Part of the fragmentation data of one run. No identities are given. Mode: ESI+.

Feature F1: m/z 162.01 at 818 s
102.02 / 39
104.01 / 93
105.00 / 42
106.96 / 56
112.92 / 39
118.94 / 43
118.97 / 57
120.08 / 41
121.08 / 51
122.02 / 53
130.01 / 53
133.98 / 33
134.10 / 100
134.94 / 33
135.11 / 76
137.02 / 26
138.96 / 44
142.99 / 69
145.08 / 43
147.10 / 43
148.12 / 48
148.96 / 34
149.12 / 34
152.96 / 63
154.96 / 43
156.98 / 27
158.97 / 43
162.11 / 36

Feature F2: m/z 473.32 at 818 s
172.01 / 20
200.06 / 46
240.92 / 25
267.13 / 21
268.12 / 28
280.94 / 19
290.87 / 21
302.91 / 27
323.89 / 20
327.49 / 23
327.88 / 18
346.32 / 23
351.41 / 25
356.87 / 28
363.84 / 21
367.36 / 26
374.87 / 25
376.88 / 27
379.83 / 26
379.90 / 23
387.41 / 19
387.87 / 28
391.87 / 20
395.95 / 23
408.87 / 26
420.87 / 21
426.83 / 19
473.32 / 100

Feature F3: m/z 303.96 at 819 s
164.97 / 40
194.91 / 84
195.91 / 47
200.93 / 44
204.88 / 52
206.90 / 43
206.95 / 47
210.94 / 45
213.89 / 38
218.90 / 38
220.93 / 38
225.94 / 42
229.93 / 58
230.87 / 41
230.93 / 39
236.91 / 43
237.93 / 48
241.43 / 51
242.41 / 48
244.92 / 43
258.91 / 43
260.92 / 45
261.42 / 44
263.91 / 75
269.92 / 52
270.42 / 100
272.42 / 50
279.92 / 43

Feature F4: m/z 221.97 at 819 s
101.95 / 32
116.93 / 35
126.00 / 22
134.94 / 58
138.96 / 17
140.96 / 100
141.96 / 17
152.95 / 35
155.03 / 17
158.97 / 57
160.02 / 16
168.96 / 17
169.91 / 20
169.96 / 20
169.98 / 22
170.96 / 17
173.14 / 18
174.98 / 16
176.98 / 77
179.00 / 17
181.99 / 17
194.91 / 21
197.96 / 23
199.94 / 22
200.00 / 28
200.95 / 19
209.74 / 18
217.98 / 21

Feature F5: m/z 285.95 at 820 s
121.96 / 55
142.01 / 53
158.94 / 49
177.90 / 51
192.95 / 59
200.94 / 48
202.96 / 54
204.94 / 100
214.93 / 53
216.92 / 86
219.88 / 52
224.40 / 61
224.43 / 60
226.91 / 53
227.93 / 53
228.92 / 57
233.95 / 57
234.95 / 56
237.91 / 53
242.90 / 58
252.94 / 76
253.42 / 49
260.91 / 76
261.41 / 76
263.90 / 52
269.91 / 56
270.92 / 53
279.88 / 53

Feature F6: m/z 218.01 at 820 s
97.99 / 53
101.95 / 48
103.58 / 47
107.98 / 58
116.94 / 56
116.99 / 62
120.95 / 37
125.94 / 47
134.95 / 80
140.96 / 100
143.02 / 30
152.95 / 35
156.96 / 42
158.97 / 35
165.93 / 58
168.97 / 40
170.05 / 46
174.91 / 36
175.97 / 43
179.99 / 35
183.98 / 44
195.91 / 50
196.94 / 53
199.99 / 28
201.99 / 43
204.91 / 40
208.91 / 40
212.94 / 58

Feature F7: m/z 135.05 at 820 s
88.95 / 25
106.07 / 22
106.96 / 27
107.46 / 20
115.97 / 27
116.93 / 11
120.08 / 38
120.94 / 13
121.09 / 100
122.10 / 19
132.08 / 17
134.94 / 22
135.10 / 11

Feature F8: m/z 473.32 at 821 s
199.96 / 42
200.06 / 35
201.07 / 39
215.10 / 41
217.06 / 36
268.93 / 42
270.12 / 44
288.89 / 46
301.14 / 35
302.84 / 42
312.91 / 43
312.96 / 38
335.19 / 38
337.13 / 53
343.88 / 37
347.40 / 49
349.37 / 34
354.92 / 36
372.86 / 41
376.92 / 34
380.84 / 44
384.99 / 33
396.84 / 35
412.85 / 44
414.84 / 37
426.33 / 35
433.86 / 37
473.32 / 100

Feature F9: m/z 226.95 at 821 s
98.96 / 46
101.95 / 87
116.97 / 61
119.97 / 51
120.95 / 52
122.97 / 50
135.02 / 61
138.97 / 100
140.96 / 58
143.43 / 58
146.97 / 61
147.93 / 52
155.92 / 67
156.92 / 51
156.94 / 71
158.97 / 61
162.92 / 47
163.97 / 68
165.43 / 49
165.94 / 53
172.45 / 50
174.99 / 58
183.02 / 61
184.91 / 47
191.95 / 79
198.94 / 64
200.94 / 61
209.96 / 50

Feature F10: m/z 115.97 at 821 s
109.99 / 100

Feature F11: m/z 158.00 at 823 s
80.52 / 25
88.95 / 64
90.95 / 51
97.97 / 28
106.96 / 49
113.01 / 37
113.96 / 39
116.93 / 100
120.53 / 72
120.92 / 58
120.94 / 60
124.98 / 64
130.98 / 49
132.90 / 39
133.98 / 70
134.55 / 66
134.95 / 51
136.94 / 34
136.97 / 83
138.95 / 52
143.63 / 21
144.75 / 10
150.91 / 43
156.47 / 72
158.09 / 55

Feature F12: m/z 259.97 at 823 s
96.94 / 13
115.98 / 14
120.95 / 15
143.98 / 17
144.00 / 12
162.03 / 14
163.05 / 12
179.96 / 12
194.94 / 12
198.92 / 27
200.00 / 12
200.93 / 64
201.93 / 22
211.91 / 12
212.92 / 23
216.94 / 19
218.94 / 54
219.93 / 14
220.93 / 12
232.94 / 14
233.90 / 14
234.94 / 30
236.95 / 100
237.95 / 34
238.92 / 19
239.95 / 13
254.96 / 13
256.88 / 12

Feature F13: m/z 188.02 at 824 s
88.95 / 67
97.97 / 70
99.97 / 67
110.98 / 67
116.93 / 76
116.95 / 64
117.94 / 76
117.96 / 100
118.94 / 74
120.97 / 59
121.97 / 93
126.97 / 91
135.97 / 84
138.48 / 67
141.95 / 68
146.03 / 78
149.12 / 59
151.93 / 83
153.97 / 100
158.98 / 89
161.12 / 72
163.01 / 74
163.97 / 71
168.93 / 58
170.96 / 66
176.98 / 62
179.91 / 80
183.01 / 67

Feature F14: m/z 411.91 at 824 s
128.06 / 23
201.06 / 29
253.57 / 25
274.89 / 35
293.52 / 23
296.88 / 25
302.36 / 25
302.42 / 23
303.38 / 25
314.86 / 33
318.36 / 23
318.86 / 25
320.99 / 31
332.87 / 37
335.86 / 23
336.86 / 35
336.93 / 25
347.10 / 30
348.87 / 26
350.88 / 27
352.87 / 85
353.46 / 29
355.84 / 33
366.21 / 24
368.90 / 23
370.89 / 100
371.85 / 23
391.85 / 23

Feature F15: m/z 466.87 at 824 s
152.08 / 51
155.00 / 52
232.41 / 52
290.91 / 43
305.40 / 45
313.86 / 54
316.85 / 44
321.40 / 45
325.23 / 53
335.18 / 54
335.32 / 64
336.87 / 47
346.21 / 60
348.85 / 41
364.88 / 59
368.88 / 46
370.88 / 100
371.75 / 39
372.84 / 41
374.83 / 49
376.85 / 45
378.85 / 42
388.89 / 59
391.83 / 55
413.84 / 42
415.44 / 55
419.29 / 44
425.30 / 47

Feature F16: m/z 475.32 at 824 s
142.03 / 25
239.13 / 20
292.36 / 20
292.92 / 18
354.15 / 19
359.26 / 20
363.83 / 18
365.37 / 21
366.87 / 18
367.88 / 19
368.60 / 30
371.60 / 31
381.35 / 19
385.19 / 20
390.86 / 21
392.18 / 23
393.51 / 23
400.84 / 20
402.89 / 18
412.81 / 26
416.85 / 20
418.63 / 21
418.84 / 23
428.80 / 20
432.86 / 34
446.35 / 42
473.33 / 100
475.33 / 54

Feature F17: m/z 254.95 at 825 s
97.99 / 41
149.02 / 41
154.42 / 45
158.93 / 65
163.02 / 47
165.91 / 37
166.93 / 37
167.92 / 48
168.92 / 49
173.93 / 44
177.90 / 42
183.91 / 40
190.94 / 37
198.92 / 71
200.92 / 48
200.94 / 44
205.94 / 44
212.00 / 43
216.93 / 57
222.93 / 50
223.94 / 40
230.90 / 43
230.93 / 45
234.94 / 100
248.94 / 57
252.96 / 39
254.88 / 42
254.94 / 38

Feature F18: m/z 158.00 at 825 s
88.95 / 56
97.97 / 56
100.94 / 30
100.95 / 29
115.97 / 94
116.93 / 45
117.15 / 16
120.92 / 39
122.95 / 31
124.98 / 56
130.94 / 43
133.98 / 65
134.48 / 100
134.65 / 15
134.94 / 30
135.94 / 43
138.97 / 61
140.96 / 23
141.38 / 48
142.99 / 37
143.07 / 49
146.97 / 39
148.95 / 35
150.92 / 44
150.96 / 34
151.92 / 39
153.92 / 29
158.09 / 40

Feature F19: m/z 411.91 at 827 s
166.09 / 32
205.09 / 41
214.88 / 38
242.11 / 33
242.92 / 34
247.37 / 39
256.89 / 55
273.94 / 35
274.85 / 36
292.91 / 54
299.84 / 41
303.84 / 55
306.86 / 34
310.91 / 33
316.85 / 54
323.24 / 34
327.89 / 51
334.86 / 100
338.38 / 39
349.54 / 32
353.89 / 31
356.37 / 34
356.88 / 35
359.24 / 51
362.28 / 36
368.82 / 37
370.89 / 49
389.89 / 39

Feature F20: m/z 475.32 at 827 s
173.14 / 19
267.87 / 18
342.88 / 19
344.17 / 17
353.92 / 17
356.46 / 18
360.40 / 18
379.86 / 19
382.53 / 22
386.82 / 17
388.82 / 26
395.84 / 18
396.86 / 17
397.87 / 18
399.83 / 18
405.87 / 17
406.00 / 20
411.88 / 22
413.27 / 28
414.31 / 17
415.84 / 24
419.36 / 18
433.85 / 23
440.18 / 19
450.49 / 25
457.84 / 17
473.33 / 100
475.32 / 54

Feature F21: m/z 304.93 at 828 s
157.91 / 50
162.01 / 44
184.01 / 59
197.89 / 49
204.92 / 47
205.42 / 72
206.89 / 52
213.88 / 63
217.93 / 56
218.89 / 54
223.13 / 44
225.90 / 44
234.94 / 47
235.46 / 50
237.88 / 56
238.87 / 44
245.41 / 44
245.90 / 78
251.91 / 45
253.97 / 47
261.93 / 50
262.93 / 72
263.91 / 100
264.91 / 98
268.91 / 48
269.93 / 53
271.42 / 44
276.93 / 47

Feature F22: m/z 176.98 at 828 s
88.95 / 42
89.00 / 49
97.99 / 30
118.94 / 35
118.96 / 31
121.94 / 35
122.95 / 100
132.07 / 33
132.91 / 30
134.10 / 48
134.94 / 30
138.95 / 37
140.97 / 52
141.97 / 42
142.99 / 50
143.94 / 41
146.46 / 55
146.97 / 35
148.95 / 40
153.95 / 38
156.96 / 76
157.95 / 38
158.83 / 30
158.97 / 43
160.97 / 40
168.96 / 47
174.97 / 67
176.98 / 83

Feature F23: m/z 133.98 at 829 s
88.95 / 43
89.45 / 6
96.67 / 49
97.99 / 43
98.96 / 50
106.96 / 57
115.97 / 49
116.93 / 100
116.97 / 59
120.08 / 87
121.09 / 97
125.95 / 40
133.98 / 33

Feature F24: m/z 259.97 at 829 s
97.99 / 15
107.94 / 16
134.95 / 18
148.95 / 16
157.92 / 17
164.92 / 15
165.07 / 17
186.91 / 17
191.94 / 18
196.91 / 16
200.93 / 63
200.99 / 27
201.93 / 16
208.98 / 18
212.40 / 17
212.91 / 19
216.94 / 30
218.94 / 43
223.94 / 19
230.94 / 17
231.95 / 17
234.94 / 19
235.95 / 25
236.95 / 100
242.87 / 16
252.96 / 16
254.96 / 35
255.97 / 19

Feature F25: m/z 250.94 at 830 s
91.57 / 25
141.96 / 28
159.41 / 27
163.94 / 32
170.93 / 29
179.91 / 28
181.42 / 28
186.94 / 28
187.93 / 26
192.44 / 32
198.15 / 29
199.42 / 26
200.92 / 29
200.95 / 100
208.43 / 32
208.94 / 31
209.44 / 26
209.94 / 27
210.94 / 47
212.45 / 33
219.94 / 28
226.91 / 26
234.95 / 48
236.94 / 29
238.44 / 26
238.92 / 32
240.91 / 27
248.02 / 29

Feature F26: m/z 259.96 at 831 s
101.95 / 17
108.99 / 17
142.98 / 19
152.95 / 26
160.92 / 18
164.96 / 19
165.41 / 17
180.92 / 21
182.92 / 22
192.44 / 20
194.91 / 25
198.88 / 18
198.92 / 35
200.93 / 88
201.95 / 22
202.40 / 23
207.43 / 17
216.93 / 20
218.93 / 84
219.94 / 18
223.13 / 18
227.06 / 17
229.91 / 19
234.95 / 26
236.95 / 100
237.95 / 29
241.44 / 19
254.96 / 27

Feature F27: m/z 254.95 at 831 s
97.00 / 26
97.99 / 30
116.00 / 25
132.90 / 30
140.92 / 72
158.93 / 58
167.92 / 30
176.90 / 23
178.90 / 26
181.91 / 23
184.95 / 27
185.91 / 31
188.43 / 31
192.94 / 29
194.91 / 54
198.93 / 48
200.93 / 44
203.92 / 32
214.96 / 24
216.93 / 100
218.43 / 26
218.94 / 24
222.42 / 26
230.93 / 28
234.94 / 61
236.94 / 29
239.94 / 23
252.95 / 95

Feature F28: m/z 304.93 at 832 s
158.39 / 39
158.45 / 31
199.93 / 32
202.44 / 33
204.92 / 33
207.89 / 34
212.92 / 34
216.94 / 31
227.89 / 54
229.88 / 36
229.93 / 42
237.89 / 49
242.90 / 60
243.37 / 36
245.89 / 47
251.91 / 40
253.02 / 38
256.91 / 33
261.91 / 32
262.93 / 31
263.91 / 100
265.90 / 32
270.42 / 33
272.94 / 33
275.24 / 33
281.44 / 46
288.91 / 33
290.92 / 36

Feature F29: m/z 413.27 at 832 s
252.84 / 30
256.89 / 41
274.89 / 67
279.90 / 35
281.83 / 51
283.36 / 31
292.90 / 62
307.50 / 31
310.91 / 46
312.38 / 36
314.86 / 61
316.85 / 43
317.86 / 42
325.45 / 36
332.87 / 71
334.87 / 65
344.41 / 38
352.87 / 77
353.87 / 56
354.88 / 50
357.87 / 44
358.87 / 37
364.83 / 33
364.88 / 42
368.89 / 54
370.89 / 100
372.88 / 37
411.38 / 32

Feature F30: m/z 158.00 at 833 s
88.95 / 33
89.94 / 33
97.96 / 100
98.46 / 33
98.96 / 39
100.93 / 31
106.96 / 70
106.99 / 34
107.96 / 32
113.97 / 29
115.97 / 38
116.93 / 33
116.95 / 35
116.97 / 61
124.98 / 30
125.97 / 35
126.97 / 31
128.94 / 32
130.97 / 32
133.98 / 67
134.48 / 31
135.97 / 38
139.95 / 35
140.03 / 34
142.98 / 77
143.48 / 32
143.97 / 30
145.96 / 34

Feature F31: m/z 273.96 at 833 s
116.93 / 28
140.91 / 29
149.12 / 28
158.93 / 47
170.96 / 59
173.40 / 36
185.90 / 29
191.95 / 35
194.91 / 37
198.93 / 100
201.92 / 38
203.91 / 33
210.94 / 29
213.00 / 38
216.39 / 37
216.46 / 30
216.94 / 77
230.93 / 68
231.93 / 36
232.45 / 30
234.95 / 52
239.94 / 31
242.91 / 30
243.03 / 29
251.91 / 35
261.95 / 28
269.92 / 34
271.91 / 35

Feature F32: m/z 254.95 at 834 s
101.96 / 75
145.90 / 43
155.05 / 46
158.93 / 42
171.92 / 49
182.93 / 47
183.91 / 65
194.90 / 47
196.42 / 44
198.93 / 88
200.42 / 58
200.95 / 44
201.42 / 43
201.95 / 48
215.44 / 40
216.40 / 43
216.94 / 53
218.43 / 42
218.94 / 41
222.93 / 100
225.44 / 42
230.94 / 61
231.44 / 45
231.94 / 45
234.94 / 71
235.96 / 64
239.94 / 43
248.94 / 56

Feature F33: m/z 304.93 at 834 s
128.64 / 23
132.05 / 25
210.95 / 33
213.89 / 25
216.93 / 25
220.90 / 26
222.93 / 24
225.39 / 23
227.89 / 56
229.92 / 26
233.91 / 29
238.88 / 24
240.91 / 27
241.94 / 28
243.42 / 25
245.89 / 25
246.57 / 29
246.90 / 32
255.90 / 29
256.89 / 24
261.92 / 34
261.95 / 29
263.41 / 25
263.91 / 100
264.90 / 35
272.57 / 25
280.93 / 29
281.92 / 23

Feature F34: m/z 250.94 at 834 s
118.94 / 43
125.99 / 47
151.90 / 66
152.95 / 43
167.92 / 83
173.93 / 48
176.90 / 48
179.90 / 57
182.94 / 42
188.97 / 46
191.94 / 50
192.94 / 47
197.01 / 48
197.93 / 54
198.93 / 100
199.93 / 46
200.95 / 43
205.93 / 46
209.95 / 51
210.93 / 44
211.99 / 47
216.94 / 60
218.96 / 46
221.93 / 52
227.10 / 48
228.95 / 43
234.95 / 100
238.92 / 52

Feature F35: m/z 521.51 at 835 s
312.90 / 29
315.89 / 30
330.97 / 26
369.86 / 27
379.83 / 28
386.49 / 58
395.50 / 29
399.43 / 44
411.82 / 39
413.29 / 26
417.82 / 38
419.38 / 29
422.79 / 35
424.48 / 26
428.18 / 27
432.81 / 27
433.50 / 31
442.49 / 100
443.00 / 25
451.49 / 47
453.86 / 27
458.81 / 28
480.48 / 61
480.98 / 30
482.34 / 31
489.48 / 32
498.49 / 88
507.50 / 32

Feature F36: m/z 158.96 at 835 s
88.95 / 28
95.97 / 30
97.96 / 48
107.48 / 25
107.96 / 25
113.96 / 25
115.97 / 35
115.99 / 26
116.46 / 27
116.93 / 23
117.96 / 21
122.94 / 33
124.98 / 74
125.47 / 23
125.97 / 19
129.94 / 27
131.97 / 21
132.93 / 18
133.98 / 100
134.48 / 22
134.94 / 34
139.95 / 24
141.97 / 30
142.99 / 26
145.07 / 23
146.09 / 18
150.97 / 25
152.97 / 26

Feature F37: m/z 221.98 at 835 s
97.97 / 41
134.94 / 46
140.96 / 100
141.51 / 37
143.95 / 30
144.93 / 31
148.98 / 34
152.95 / 73
156.94 / 35
158.97 / 74
159.97 / 33
160.62 / 63
160.99 / 40
162.91 / 30
162.94 / 65
165.17 / 32
170.96 / 32
171.97 / 33
176.98 / 75
178.97 / 37
180.45 / 31
181.99 / 56
182.95 / 33
184.95 / 32
185.46 / 37
192.93 / 41
198.96 / 31
212.94 / 37

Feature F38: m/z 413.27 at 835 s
191.07 / 38
193.00 / 36
260.91 / 38
282.95 / 42
290.91 / 57
292.91 / 87
297.89 / 36
309.93 / 39
310.91 / 57
314.85 / 45
315.84 / 36
316.85 / 65
323.39 / 38
328.94 / 45
329.93 / 43
330.22 / 37
330.82 / 40
332.86 / 40
333.84 / 46
334.87 / 62
334.90 / 38
350.88 / 83
351.88 / 40
352.35 / 41
360.36 / 39
368.89 / 51
370.88 / 100
371.90 / 38

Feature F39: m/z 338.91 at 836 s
140.92 / 48
173.96 / 59
206.89 / 47
224.91 / 70
230.94 / 50
234.90 / 56
246.92 / 61
251.91 / 60
259.90 / 54
260.89 / 100
261.42 / 58
263.88 / 67
264.40 / 60
266.98 / 54
269.40 / 50
270.93 / 58
278.89 / 50
280.91 / 65
282.92 / 65
290.91 / 61
291.89 / 57
294.89 / 52
297.42 / 65
313.40 / 71
314.93 / 56
319.90 / 62
320.89 / 52
322.90 / 48

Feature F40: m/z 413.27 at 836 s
240.00 / 25
271.92 / 28
274.90 / 42
277.95 / 24
292.90 / 46
300.88 / 27
306.91 / 25
311.40 / 25
311.84 / 23
314.86 / 35
316.85 / 62
317.86 / 23
317.89 / 27
323.94 / 27
325.86 / 27
332.87 / 31
334.86 / 100
338.88 / 25
343.36 / 30
350.89 / 27
352.87 / 55
356.88 / 23
368.89 / 24
370.88 / 83
373.89 / 24
374.87 / 26
382.87 / 27
412.87 / 27

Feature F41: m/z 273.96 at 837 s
68.47 / 53
98.01 / 62
159.95 / 55
170.93 / 61
174.90 / 63
191.94 / 100
195.40 / 57
197.89 / 54
198.93 / 76
198.97 / 55
204.95 / 56
205.92 / 57
206.90 / 70
211.90 / 58
215.09 / 54
216.95 / 56
218.96 / 67
225.90 / 57
226.94 / 57
231.43 / 54
233.89 / 56
234.93 / 66
234.96 / 98
239.93 / 61
240.94 / 70
241.42 / 65
242.92 / 63
246.92 / 68

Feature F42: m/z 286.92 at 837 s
133.02 / 59
147.09 / 56
160.92 / 59
176.90 / 56
192.95 / 58
193.88 / 54
201.89 / 54
204.41 / 64
208.91 / 61
212.92 / 54
216.94 / 65
217.89 / 56
217.94 / 65
226.93 / 61
233.45 / 62
234.93 / 61
235.40 / 57
236.90 / 54
239.95 / 54
244.92 / 89
244.94 / 100
252.91 / 61
253.42 / 55
255.90 / 54
256.89 / 54
261.41 / 58
263.91 / 100
269.93 / 56

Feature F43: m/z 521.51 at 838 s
149.02 / 28
271.92 / 24
329.47 / 24
364.83 / 31
368.48 / 28
378.47 / 24
386.48 / 48
395.50 / 24
401.38 / 30
404.71 / 28
407.85 / 24
424.48 / 44
434.94 / 29
435.83 / 28
436.35 / 27
436.80 / 26
442.49 / 26
442.99 / 26
448.83 / 26
451.48 / 28
451.52 / 26
452.00 / 26
454.83 / 24
498.50 / 100
502.84 / 25
507.51 / 42
508.00 / 27
511.04 / 27

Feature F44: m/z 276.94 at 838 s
116.93 / 54
117.93 / 37
134.94 / 100
151.92 / 40
163.07 / 38
167.92 / 41
168.93 / 39
183.91 / 98
186.94 / 51
194.94 / 44
195.46 / 38
195.91 / 55
198.93 / 91
200.92 / 43
203.91 / 38
211.96 / 42
212.92 / 38
216.94 / 88
218.93 / 40
221.93 / 46
230.93 / 62
234.95 / 66
240.93 / 52
248.96 / 41
252.43 / 46
252.96 / 48
257.94 / 38
269.92 / 44

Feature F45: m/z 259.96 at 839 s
97.96 / 17
115.98 / 18
133.99 / 18
134.94 / 21
152.95 / 15
154.94 / 15
158.97 / 30
164.92 / 14
175.49 / 16
194.95 / 18
199.41 / 15
200.93 / 84
202.93 / 32
204.42 / 17
212.92 / 15
216.93 / 28
218.94 / 54
218.98 / 16
219.95 / 15
229.94 / 19
230.93 / 15
233.93 / 16
234.95 / 28
235.94 / 20
236.95 / 100
245.93 / 15
256.89 / 16
256.97 / 15

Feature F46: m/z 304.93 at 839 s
113.06 / 35
194.42 / 30
200.92 / 44
203.94 / 26
216.92 / 27
216.95 / 26
223.89 / 26
226.90 / 26
227.47 / 34
227.89 / 100
228.05 / 26
232.89 / 38
233.90 / 34
236.91 / 32
237.88 / 38
238.88 / 33
244.44 / 27
245.89 / 71
251.91 / 28
260.88 / 28
260.95 / 30
263.42 / 32
263.90 / 88
268.33 / 35
268.90 / 29
269.92 / 74
270.43 / 29
294.63 / 30

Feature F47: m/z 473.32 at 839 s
140.93 / 14
200.06 / 29
230.84 / 14
292.90 / 14
297.51 / 16
309.91 / 18
313.35 / 15
325.84 / 13
331.22 / 15
338.77 / 15
341.23 / 15
343.86 / 13
364.87 / 15
365.86 / 15
366.87 / 19
375.83 / 14
380.83 / 17
381.83 / 14
381.92 / 21
385.30 / 17
395.34 / 13
396.08 / 18
408.36 / 13
423.54 / 17
427.84 / 15
450.87 / 15
471.19 / 13
473.32 / 100

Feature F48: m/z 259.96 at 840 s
110.98 / 21
115.97 / 19
122.02 / 19
131.98 / 18
146.82 / 20
159.98 / 23
162.93 / 34
165.97 / 20
170.96 / 20
176.94 / 19
179.99 / 19
197.93 / 19
198.92 / 33
200.00 / 19
200.93 / 95
201.93 / 33
213.92 / 18
216.93 / 28
218.94 / 100
230.93 / 21
232.92 / 18
234.94 / 34
234.96 / 29
235.95 / 27
236.95 / 74
237.95 / 25
238.95 / 18
252.96 / 30

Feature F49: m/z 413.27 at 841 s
104.76 / 26
200.92 / 25
243.13 / 26
290.87 / 25
290.91 / 23
292.91 / 35
302.42 / 28
303.35 / 28
306.91 / 28
310.83 / 28
310.91 / 45
312.92 / 24
314.37 / 24
320.90 / 27
321.86 / 28
327.89 / 23
328.91 / 24
330.88 / 29
334.34 / 23
334.86 / 60
336.86 / 26
352.30 / 25
352.88 / 27
370.89 / 100
372.88 / 26
374.54 / 24
382.34 / 26
390.88 / 25

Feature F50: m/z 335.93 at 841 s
211.38 / 40
216.92 / 34
217.39 / 47
223.02 / 34
239.93 / 35
242.93 / 35
250.90 / 44
253.91 / 38
264.94 / 35
270.89 / 38
276.89 / 72
276.90 / 54
278.93 / 36
290.89 / 38
292.91 / 100
294.92 / 49
295.89 / 35
296.91 / 35
299.40 / 42
299.94 / 35
305.91 / 37
312.91 / 48
312.94 / 34
313.91 / 34
314.92 / 35
320.90 / 35
326.24 / 55
330.92 / 39

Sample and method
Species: Homo sapiens
Instrument: maXis
Preparation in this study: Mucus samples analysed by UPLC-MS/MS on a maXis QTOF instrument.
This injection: material: lung mucus (sputum)
Dataset: CF sinusitis samples
MassIVE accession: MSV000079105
